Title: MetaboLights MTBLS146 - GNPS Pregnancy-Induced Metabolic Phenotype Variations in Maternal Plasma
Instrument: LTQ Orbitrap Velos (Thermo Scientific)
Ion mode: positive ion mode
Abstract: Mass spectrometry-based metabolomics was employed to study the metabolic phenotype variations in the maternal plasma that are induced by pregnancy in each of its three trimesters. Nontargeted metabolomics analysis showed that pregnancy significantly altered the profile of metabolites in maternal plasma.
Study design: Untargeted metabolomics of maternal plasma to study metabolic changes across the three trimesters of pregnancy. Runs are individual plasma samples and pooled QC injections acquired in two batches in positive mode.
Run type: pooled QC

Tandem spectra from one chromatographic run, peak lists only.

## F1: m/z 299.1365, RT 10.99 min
226.2086, 116
239.1498, 169
240.1593, 230
254.1796, 166
255.2068, 156
257.1789, 163
271.2061, 1000
281.2595, 146
282.1774, 171
284.1951, 263

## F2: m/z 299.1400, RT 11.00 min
226.1312, 125
239.1650, 168
240.1505, 194
254.1506, 148
255.1747, 168
257.1823, 181
271.1823, 1000
281.2339, 150
282.1853, 184
284.1800, 259

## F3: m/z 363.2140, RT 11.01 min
121.1135, 119
267.2187, 290
269.2793, 145
279.2958, 90
281.2678, 154
291.2766, 162
297.3082, 210
309.3067, 584
327.3009, 1000
345.3029, 560

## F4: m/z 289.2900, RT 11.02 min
107.1441, 1000

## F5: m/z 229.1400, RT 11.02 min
83.0916, 63
111.0788, 87
129.1076, 316
147.0972, 413
183.1755, 64
193.1158, 102
194.1928, 81
197.0758, 127
211.1679, 1000
212.1380, 94

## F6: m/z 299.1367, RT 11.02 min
226.1482, 113
239.1894, 207
240.1833, 227
254.2131, 171
255.2030, 170
257.2148, 202
271.2308, 1000
281.2634, 174
282.1976, 164
284.1916, 295

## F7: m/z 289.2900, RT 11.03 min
88.1012, 384
89.1058, 33
106.1177, 1000
107.1035, 84
271.2999, 272

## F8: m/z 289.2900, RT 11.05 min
107.1476, 1000
257.1505, 35
272.0367, 120

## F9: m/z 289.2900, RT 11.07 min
88.1044, 387
106.1215, 1000
107.1011, 165
244.2997, 114
271.3394, 848

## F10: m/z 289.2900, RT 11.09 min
107.1286, 1000

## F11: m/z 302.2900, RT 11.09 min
104.0797, 223
131.0937, 139
132.0791, 664
173.1057, 114
183.1456, 188
201.1352, 932
202.1383, 382
228.1820, 84
246.2614, 155
285.2346, 1000

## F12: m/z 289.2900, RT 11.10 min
88.1189, 409
89.1075, 40
106.1298, 1000
107.1412, 129
226.2578, 37

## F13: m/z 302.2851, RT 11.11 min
104.0972, 264
131.1067, 208
132.1174, 857
158.1470, 121
173.1842, 125
183.1591, 226
201.1656, 1000
202.1625, 430
246.2820, 181
285.2914, 915

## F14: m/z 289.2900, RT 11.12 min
106.1209, 1000
107.0910, 65

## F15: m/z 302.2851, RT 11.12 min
104.1292, 273
131.1170, 187
132.1096, 853
158.1952, 132
173.1790, 100
183.1502, 221
201.1982, 1000
202.1823, 432
246.2848, 179
285.2789, 671

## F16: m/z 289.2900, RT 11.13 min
107.1383, 1000
257.2709, 34

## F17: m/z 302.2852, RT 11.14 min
132.1651, 851
150.1348, 73
158.1889, 135
173.1362, 106
176.1908, 96
183.1801, 213
201.1815, 1000
202.1909, 429
228.2459, 93
285.3194, 744

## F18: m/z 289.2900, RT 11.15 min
88.1232, 398
89.1021, 48
102.1380, 205
106.1262, 1000
107.1094, 93
271.3412, 453

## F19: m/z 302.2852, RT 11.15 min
104.0921, 267
131.1199, 191
132.1084, 867
158.1716, 126
183.1817, 229
201.1577, 1000
202.1353, 413
246.2906, 172
284.3280, 194
285.2466, 734

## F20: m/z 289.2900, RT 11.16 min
88.1098, 417
106.1312, 1000
107.1086, 79
244.2922, 136
271.3362, 398

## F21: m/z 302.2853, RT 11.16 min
104.1064, 309
131.1507, 219
132.1224, 830
158.1826, 119
173.1279, 132
183.1631, 222
201.1855, 1000
202.1847, 442
246.2980, 197
285.2776, 656

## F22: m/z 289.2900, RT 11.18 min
88.1131, 395
89.0966, 37
106.1368, 1000
107.1278, 108
245.3059, 42

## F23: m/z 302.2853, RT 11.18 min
104.1055, 323
131.1311, 200
132.1053, 855
158.1277, 134
173.1408, 135
183.1392, 230
201.1321, 1000
202.1410, 458
246.2772, 186
285.2454, 602

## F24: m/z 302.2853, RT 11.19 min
104.0847, 272
131.1079, 177
132.0901, 817
158.1679, 115
173.1139, 115
183.1174, 213
201.1446, 1000
202.1473, 407
246.2749, 159
285.2281, 499

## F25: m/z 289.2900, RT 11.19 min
106.1332, 1000
107.1282, 75

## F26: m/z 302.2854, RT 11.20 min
104.0947, 300
131.0995, 201
132.1322, 857
158.1409, 126
173.1466, 136
183.1621, 222
201.1581, 1000
202.1575, 455
246.2771, 175
285.2455, 520

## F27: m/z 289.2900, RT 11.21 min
89.1130, 75
103.0660, 32
107.1186, 202
226.2634, 120
271.3163, 1000

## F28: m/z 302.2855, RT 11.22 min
103.1293, 109
104.1100, 289
131.1145, 204
132.1232, 861
158.1547, 114
183.1651, 227
201.1612, 1000
202.1464, 458
246.3036, 182
285.2826, 468

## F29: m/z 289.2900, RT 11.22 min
88.1051, 408
102.1369, 227
106.1035, 1000
107.1007, 87
226.2845, 32
244.3084, 132
245.2619, 30
271.3344, 470

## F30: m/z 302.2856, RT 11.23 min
104.1040, 306
131.0964, 189
132.0838, 853
158.1523, 139
173.1489, 138
183.1506, 217
201.1604, 1000
202.1549, 428
246.2554, 190
285.2462, 382
